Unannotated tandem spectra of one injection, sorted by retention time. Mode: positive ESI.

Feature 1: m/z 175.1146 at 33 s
130.0911	100
116.0635	52
175.1133	20
158.0872	20
84.0712	19
112.0790	11
98.0503	11
97.0693	6
131.0938	5
95.0517	5

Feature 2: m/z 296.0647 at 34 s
104.0987	100
86.0872	24
236.9897	24
169.9816	12
296.0640	6
147.9984	5
105.1015	5
169.0888	5
175.1134	4

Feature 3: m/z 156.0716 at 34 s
110.0637	100
83.0507	49
93.0357	39
82.0424	21
81.0349	12
111.0653	9
95.0521	7

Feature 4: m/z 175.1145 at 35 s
130.0907	100
116.0631	61
158.0874	22
175.1146	19
98.0516	17
112.0793	11
113.0640	7
97.0689	6
131.0928	4
117.0677	4
88.0659	4
84.0719	3
95.0515	3

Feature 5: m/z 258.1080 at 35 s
124.9930	100
104.0989	65
184.0692	59
86.0872	27
98.9757	14
166.0580	12
258.1082	5
105.1016	3

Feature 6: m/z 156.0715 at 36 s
110.0637	100
83.0507	42
93.0358	41
82.0430	23
81.0347	10
111.0667	7
95.0510	7

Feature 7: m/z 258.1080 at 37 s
124.9930	100
104.0987	62
184.0692	59
86.0870	27
98.9757	17
166.0572	10
137.0398	6
126.0593	6
132.0708	4
258.1067	4
142.0795	3

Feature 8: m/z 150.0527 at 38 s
84.0348	100
135.0238	65
110.0267	47
133.0251	30
87.0169	20
102.0462	17
104.0452	11
136.0088	11
85.0184	10
85.0746	9
85.0354	7
104.9936	7
85.0011	6
109.0427	6
107.0284	6
90.0290	5
108.0105	5
128.0396	5
92.9987	5
88.0194	4
84.0709	4
106.0546	3

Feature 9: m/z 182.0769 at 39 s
91.0452	100
119.0417	58
136.0690	53
123.0371	44
95.0402	42
107.0412	16
118.0582	7
92.0482	6
147.0382	5
137.0727	5
120.0460	5
77.0283	4
124.0396	3

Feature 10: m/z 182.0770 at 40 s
91.0451	100
119.0419	56
136.0694	51
123.0368	45
95.0406	42
107.0414	19
92.0486	10
147.0378	8
118.0582	6
120.0454	5
77.0283	5
137.0739	5
138.9582	4
124.0399	4
174.9808	4
165.0491	3
109.0562	3

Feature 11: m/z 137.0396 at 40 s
137.0395	100
119.0277	75
110.0267	49
94.0310	21
91.0451	12
92.0145	11
82.0298	10
120.0118	6
120.0303	6
107.0422	4
111.0298	4

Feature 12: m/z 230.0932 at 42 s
127.0260	100
112.0420	18
128.0280	12
174.9825	12
84.0695	12
175.1175	11
116.0624	11
129.0951	10
186.1005	10
156.9697	10
113.9546	9
116.9581	9
143.0215	8
182.9852	8
100.0128	8
112.0779	8
130.0897	7
142.0809	7
136.0567	6
171.0188	6
200.9981	6
183.1444	5

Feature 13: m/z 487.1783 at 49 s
152.0513	100
112.0436	35
126.0584	21
136.0546	19
272.1676	16
137.0401	13
129.0957	13
348.0698	12
153.0532	10
110.0618	10
175.1148	9
147.1080	9
226.1167	8
244.1641	7
349.0740	7
255.1389	7
177.0279	7
156.0734	7
244.0860	7
130.0790	6
209.0906	6
243.1027	6

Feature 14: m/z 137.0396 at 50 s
137.0396	100
119.0281	78
110.0272	57
94.0313	16
92.0154	11
82.0304	10
120.0301	5
120.0127	5
111.0299	3

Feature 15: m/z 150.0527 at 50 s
133.0250	100
87.0169	88
102.0469	69
135.0240	43
104.0445	41
84.0349	31
110.0257	27
85.0018	15
136.0085	11
85.0162	11
74.9817	10
134.0285	10
76.9953	9
110.9664	8
104.9925	8
128.9820	8
88.0160	7
85.0715	6
105.0275	6
109.0449	6
108.0331	6
128.0367	6

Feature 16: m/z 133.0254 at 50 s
119.0279	100
86.0871	70
110.0276	26
91.0451	19
107.0427	17
92.0152	16
110.0633	14
94.0301	9
84.0701	8
87.0158	7
120.0106	6
109.0439	6

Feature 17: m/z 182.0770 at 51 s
91.0452	100
119.0419	53
136.0694	52
123.0371	39
95.0403	37
107.0411	17
92.0482	7
147.0382	6
118.0580	5
120.0458	5
77.0282	4
137.0724	4
109.0568	4
103.0459	3

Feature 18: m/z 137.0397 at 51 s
137.0397	100
119.0277	81
91.0451	73
110.0268	67
107.0416	34
94.0312	20
92.0154	14
82.0299	12
92.0479	7
120.0119	7
117.0497	6
120.0311	6
111.0283	5
108.0441	5
118.0577	3

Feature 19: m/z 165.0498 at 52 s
95.0403	100
91.0450	51
123.0374	46
119.0417	42
77.0289	21
120.0473	11
103.0454	11
96.0428	8
105.0350	7
94.0324	6
124.0414	6
81.0235	6
92.0488	5

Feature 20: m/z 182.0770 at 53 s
91.0452	100
119.0420	51
136.0693	49
95.0404	38
123.0370	35
107.0413	18
92.0487	7
118.0577	6
147.0385	5
77.0284	5
137.0728	4
120.0457	4
109.0570	3

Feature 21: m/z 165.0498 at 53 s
95.0405	100
91.0448	41
123.0370	36
119.0419	29
77.0281	21
105.0357	7
120.0466	5
94.0318	5
96.0438	5
103.0459	5
92.0489	5
109.0547	4
124.0407	4
149.0410	3
147.0370	3

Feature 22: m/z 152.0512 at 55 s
135.0238	100
110.0278	53
152.0515	33
82.0304	11
136.0246	11
136.0091	10
93.0009	7
80.0144	6
107.0258	4
134.0384	4

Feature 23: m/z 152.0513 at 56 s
135.0239	100
110.0270	29
152.0510	17
92.9988	7
134.0399	6
107.0281	6
136.0240	4
128.0395	3

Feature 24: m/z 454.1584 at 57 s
132.0954	100
127.0431	69
86.0867	60
136.0561	28
98.9768	11
152.0502	11
112.0430	9
81.0251	8
156.0710	7
173.1249	7
225.0836	7
128.0473	7
193.0949	7
87.0902	6
133.0975	5
212.0530	5
110.0628	5
175.1151	4
99.0330	4

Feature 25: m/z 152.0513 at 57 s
135.0235	100
110.0271	28
152.0507	21
128.0386	8
136.0257	7
134.0394	5
107.0274	4
92.9998	4

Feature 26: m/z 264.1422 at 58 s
200.1242	100
86.0877	37
182.1129	33
228.1203	32
132.0954	27
131.0512	22
136.0560	11
201.1289	11
246.1304	8
128.0995	8
144.0603	7
126.0480	7
87.0224	6
152.0518	5
218.1366	5
114.0472	5
154.0463	4
99.0347	4
183.1182	4
115.0297	4
164.1019	4
84.0702	3

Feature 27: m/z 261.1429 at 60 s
200.1246	100
86.0867	35
182.1139	31
131.0510	29
228.1192	28
84.0705	26
147.1083	11
152.0641	11
110.0622	10
126.0470	9
128.1013	9
130.0800	9
148.0558	8
130.0439	8
84.0356	8
162.0852	7
85.0188	7
175.1130	7
102.0458	7
246.1283	7
136.0682	7
87.0230	6

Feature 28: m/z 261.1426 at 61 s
200.1248	100
86.0866	54
131.0508	31
182.1134	30
228.1191	29
84.0705	25
84.0353	15
128.0997	14
130.0782	12
87.0219	12
130.0434	11
116.0632	9
148.0530	8
98.0880	8
144.0583	8
190.0672	8
102.0477	7
129.0957	6
162.0860	6
88.0306	6
147.1085	6
96.0723	5

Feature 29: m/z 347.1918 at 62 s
136.0558	100
173.1244	88
130.0431	72
86.0874	44
152.0517	43
147.0705	38
84.0349	26
187.1385	14
196.1399	13
221.1022	13
141.0597	13
84.0704	13
110.0644	13
135.0244	11
137.0591	10
113.0644	10
153.0452	9
87.0468	9
129.0945	9
102.0468	9
174.1253	9
129.0596	9

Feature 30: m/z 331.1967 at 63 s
130.0433	100
86.0872	59
147.0708	49
157.1288	48
152.0500	34
136.0562	22
84.0360	22
129.0950	12
189.0812	10
126.0489	9
135.0246	8
101.0622	8
154.0422	8
84.0719	7
87.0898	6
112.0432	6
173.1249	5
110.0635	5
175.1135	5
158.1305	5
171.0738	5
102.0475	4

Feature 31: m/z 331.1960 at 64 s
130.0436	100
147.0703	52
86.0867	52
157.1279	40
136.0549	34
84.0349	31
152.0510	25
189.0833	14
129.0957	12
171.0695	9
84.0726	8
154.0432	7
131.0455	6
101.0637	6
118.0796	6
183.1049	6
143.1107	6
112.0437	6
126.0489	5
110.0619	5
171.1431	4
157.0556	4

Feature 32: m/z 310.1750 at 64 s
213.1201	100
116.0635	33
136.0553	25
244.1151	15
131.0752	12
98.0514	12
84.0705	10
129.0964	10
150.0529	9
112.0422	9
143.0756	9
110.0639	9
214.1263	8
87.0459	8
126.0477	8
84.0340	6
86.0882	6
244.1664	6
310.1743	5
152.0513	5
245.1167	5
226.0811	4

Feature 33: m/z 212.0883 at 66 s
148.0701	100
120.0727	19
84.0715	12
93.0613	11
128.0641	10
166.0814	8
79.0442	8
94.0552	7
138.0845	6
91.0456	5
194.0758	5
106.0571	5
110.0662	5

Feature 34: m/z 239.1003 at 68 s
136.0695	100
123.0368	40
119.0420	35
165.0486	21
110.0634	16
147.0378	14
91.0458	13
137.0730	8
156.0697	7
84.0705	7
182.0754	7
129.0950	6
124.0399	5
95.0407	5
130.0803	4
86.0867	4
121.0571	4
120.0447	3

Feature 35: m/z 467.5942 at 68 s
136.0555	100
112.0428	33
216.0855	24
137.0593	12
110.0633	8
152.0509	6
81.0244	6
192.0730	5
223.1526	4
332.0714	3

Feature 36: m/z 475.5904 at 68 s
152.0513	100
136.0556	81
112.0427	27
216.0865	21
135.0231	9
153.0513	9
332.0712	8
217.0882	6
81.0241	6
133.0534	6
137.0601	6
187.1399	5
119.0266	4
203.0968	4
192.0759	4
173.1240	4
173.0517	4
227.0609	3
258.1106	3
129.0953	3
245.1042	3
212.1099	3

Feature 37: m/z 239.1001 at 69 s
136.0695	100
123.0372	40
165.0492	30
119.0418	28
91.0455	13
147.0376	13
110.0629	12
84.0714	12
137.0720	7
182.0771	6
95.0435	5
86.0872	4
130.0788	3

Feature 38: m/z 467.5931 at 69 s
136.0554	100
216.0851	22
112.0428	19
137.0584	9
81.0227	5
110.0638	5
223.1508	5
217.0890	5

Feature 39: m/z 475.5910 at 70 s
152.0512	100
136.0556	88
112.0429	42
216.0835	17
81.0233	13
110.0627	10
217.0836	10
192.0722	9
129.0957	7
232.0813	7
332.0766	6
258.1089	6
201.1182	6
147.1084	5
135.0267	5
173.1216	5
86.0868	5
147.0717	5
153.0350	5
161.0535	4
130.0448	4
201.0857	4

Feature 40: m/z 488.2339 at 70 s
136.0554	100
152.0513	75
129.0957	44
226.1153	28
216.0861	22
244.1294	10
137.0574	7
130.0983	6
84.0721	6
488.2316	6
209.0879	5
129.0592	5
112.0448	4
227.0620	4
203.1216	4
217.0883	4
153.0512	4
296.1189	3
116.0640	3
187.1390	3
227.1177	3
245.0691	3

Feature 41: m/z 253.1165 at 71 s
137.0394	100
136.0692	40
165.0501	14
195.1102	12
110.0628	11
147.0389	10
124.0804	10
119.0415	9
120.0735	8
138.0423	8
123.0360	7
84.0715	7
125.0659	6
182.0766	4
178.1300	4
109.0683	4
137.0720	4
84.0364	4
129.0941	3
102.0447	3
116.0620	3
124.0363	3

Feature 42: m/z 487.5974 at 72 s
136.0551	100
152.0517	73
129.0955	45
216.0842	32
226.1150	12
137.0593	12
244.1264	10
217.0864	10
110.0616	8
112.0417	7
183.1111	6
81.0232	5
147.1047	5
86.0884	5
209.0894	5
153.0556	5
153.0349	5
332.0756	5
116.0624	4
84.0698	4
159.0712	4
245.1309	4

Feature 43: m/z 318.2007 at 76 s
136.0563	100
173.1242	43
86.0864	36
171.1454	32
102.0465	25
128.1015	20
173.0895	14
129.0949	11
127.0435	11
183.1079	10
129.0618	9
84.0362	9
130.0430	9
229.1175	8
84.0703	8
120.0590	8
118.0777	7
143.1122	7
219.1330	7
130.0794	6
135.0227	5
147.0674	5

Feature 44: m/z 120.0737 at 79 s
103.0456	100
91.0455	32
77.0281	25
120.0743	16
95.0402	13
105.0374	8
118.0571	8
102.0388	7
104.0493	5
78.0321	4

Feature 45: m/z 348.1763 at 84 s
173.1239	100
86.0868	59
128.0997	20
120.0725	18
84.0354	14
174.1281	13
140.0649	12
152.0524	12
102.0465	10
183.1104	10
87.0904	10
148.0583	9
130.0438	9
87.0461	6
129.0946	6
184.1074	6
136.0571	5
110.0571	5

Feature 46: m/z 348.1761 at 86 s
173.1236	100
86.0870	52
201.1184	17
130.0441	13
148.0557	12
102.0459	12
128.0978	11
129.0961	10
174.1267	9
120.0726	8
143.1108	8
203.0994	8
183.1076	8
152.0500	7
187.0855	6
84.0355	6
110.0638	6
87.0908	5
166.0817	5
155.1116	5
217.0816	5
110.0157	4

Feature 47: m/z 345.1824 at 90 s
173.1239	100
86.0870	57
128.1016	16
110.0637	15
148.0543	13
187.1391	11
84.0710	11
143.1105	11
130.0418	10
200.1350	10
129.0939	8
216.9865	7
136.0567	7
227.0994	7
84.0340	7
155.1125	7
201.1190	6
87.0463	5
142.1166	5
215.1331	5

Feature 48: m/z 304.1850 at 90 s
86.0872	100
157.1287	66
110.0640	19
187.1416	16
129.0956	16
130.0440	11
185.1243	9
120.0592	9
203.1182	8
158.1328	8
84.0720	7
158.0918	7
104.0455	7
155.1114	7
84.0344	7
127.0464	6
215.1364	6
183.1054	5
115.0428	5
166.0800	5
188.1386	5
120.0765	5

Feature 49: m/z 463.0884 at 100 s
136.0556	100
112.0428	79
216.0836	34
81.0236	22
137.0587	13
189.0837	12
217.0841	9
143.1125	8
86.0866	8
260.1602	8
173.1242	8
152.0525	7
130.0419	6
173.0864	5
215.1385	5
110.0640	5
127.0437	5

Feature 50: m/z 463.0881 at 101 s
136.0556	100
112.0425	83
216.0834	29
86.0861	10
81.0238	10
183.1085	9
147.0706	8
189.0830	7
137.0589	7
130.0425	7
152.0499	7
148.0560	6
173.0914	6
143.1118	6
155.0770	6
215.1342	6
113.0461	5
200.1358	5
129.0944	4
211.1006	4
217.0891	4
242.0916	4

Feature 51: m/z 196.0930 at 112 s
91.0450	100
137.0537	71
136.0693	57
119.0424	50
107.0412	26
121.0232	9
118.0557	8
135.0398	8
92.0483	7
109.0580	7
122.0258	6
138.0573	5
94.0340	5
84.0706	5
174.9663	4

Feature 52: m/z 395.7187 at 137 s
129.0951	100
86.0860	46
262.1363	42
84.0714	40
186.1183	29
130.0807	25
147.1076	19
244.1251	18
226.1168	15
390.2336	14
173.1250	14
155.1137	13
301.1503	12
225.1186	10
209.0911	9
272.1220	8
284.0852	8
130.0441	8
112.0440	7
87.0445	7
110.0623	7
197.1259	7

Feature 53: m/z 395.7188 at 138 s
129.0953	100
86.0873	47
186.1194	31
262.1375	30
84.0712	26
147.1089	15
173.1217	13
225.1207	13
245.1112	12
215.1368	11
301.1474	10
130.0792	10
209.0872	9
226.1184	9
284.0869	9
130.0978	8
197.1236	8
187.1395	8
120.0747	7
130.0431	7
390.2334	6
168.1097	5

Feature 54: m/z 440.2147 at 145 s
110.0639	100
217.1151	59
143.1122	47
227.0986	34
221.1009	33
199.1032	33
267.1056	30
356.1439	25
162.0988	20
156.0728	18
424.1451	17
129.0975	16
355.1618	16
396.1551	15
235.1165	15
239.1088	13
378.1433	13
249.0935	12
171.1098	11
111.0658	11
218.1186	9
190.0930	9

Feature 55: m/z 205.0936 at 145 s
146.0543	100
118.0577	95
143.0665	49
144.0747	48
142.0584	27
132.0747	27
115.0465	23
170.0549	22
159.0867	15
130.0596	14
188.0661	14
117.0504	13
91.0452	11
147.0601	6
145.0775	5
116.0531	4
127.0473	4
160.0732	4
171.0577	4

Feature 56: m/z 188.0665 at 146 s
118.0579	100
143.0677	74
146.0547	41
115.0466	34
142.0588	31
91.0453	28
144.0735	27
117.0512	19
170.0574	9
116.0535	8
119.0608	6
118.9354	5
155.0554	5

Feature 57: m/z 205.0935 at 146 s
118.0579	100
146.0545	95
144.0747	49
143.0669	43
132.0744	32
142.0592	28
170.0550	19
159.0863	19
115.0465	18
130.0582	17
188.0665	16
117.0505	12
91.0457	9
147.0576	9
119.0617	7
145.0782	4
155.0555	3
160.0729	3

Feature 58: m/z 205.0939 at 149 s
118.0578	100
146.0543	85
143.0669	40
144.0745	39
132.0743	26
142.0589	23
115.0466	20
130.0588	15
117.0503	15
170.0554	15
159.0864	11
188.0667	10
119.0617	8
91.0447	8
147.0575	7
145.0775	3

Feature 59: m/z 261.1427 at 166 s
84.0351	100
86.0869	72
198.1090	31
142.0433	24
132.0938	17
130.0437	15
244.1136	12
169.0813	9
152.1025	9
114.0479	7
110.0624	5
86.0505	4
199.1108	4
197.1247	4
87.0902	4
102.0450	3
84.0720	3
85.0381	3

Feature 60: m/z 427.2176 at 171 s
215.1360	100
136.0560	64
185.0883	35
152.0522	20
213.0826	16
112.0423	15
216.1397	14
330.1637	11
120.0719	9
167.0790	8
312.1541	8
169.1288	7
81.0240	6
137.0590	6
225.1175	5
199.1448	5
135.0236	5

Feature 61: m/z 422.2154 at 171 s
136.0556	100
112.0429	61
120.0745	11
81.0230	10
173.1236	10
216.0837	9
152.0514	9
84.0349	8
137.0580	8
259.0912	7
113.0627	7
102.0464	6
110.0634	6
186.0854	5
189.0830	5

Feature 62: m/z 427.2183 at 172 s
215.1354	100
136.0550	54
185.0879	34
152.0507	32
213.0844	16
216.1377	14
112.0434	14
110.0631	10
81.0240	8
135.0242	8
216.0833	7
169.1284	7
253.1150	7
129.0955	7
225.1204	6
330.1617	6
137.0594	6
244.1225	6
167.0802	5
295.1279	5
186.0917	5
226.1144	5

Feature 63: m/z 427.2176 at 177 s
215.1353	100
185.0885	42
152.0504	32
136.0593	26
129.0956	25
112.0443	21
213.0834	21
169.1297	11
81.0235	10
216.1364	9
330.1664	9
170.0891	8
137.0596	8
84.0712	8
295.1256	7
253.1265	6
84.0351	6
261.1508	6
104.0451	6
153.0507	5
161.0539	5
125.0628	5

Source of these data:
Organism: Kyphosus vaigiensis
Mass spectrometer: maXis
Preparation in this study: Gut section extracts analysed by untargeted LC-MS/MS on a maXis qTOF instrument; extraction blanks included.
Sample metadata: treatment: Gracilaria diet; material: pyloric caeca; setting: farmed
Study: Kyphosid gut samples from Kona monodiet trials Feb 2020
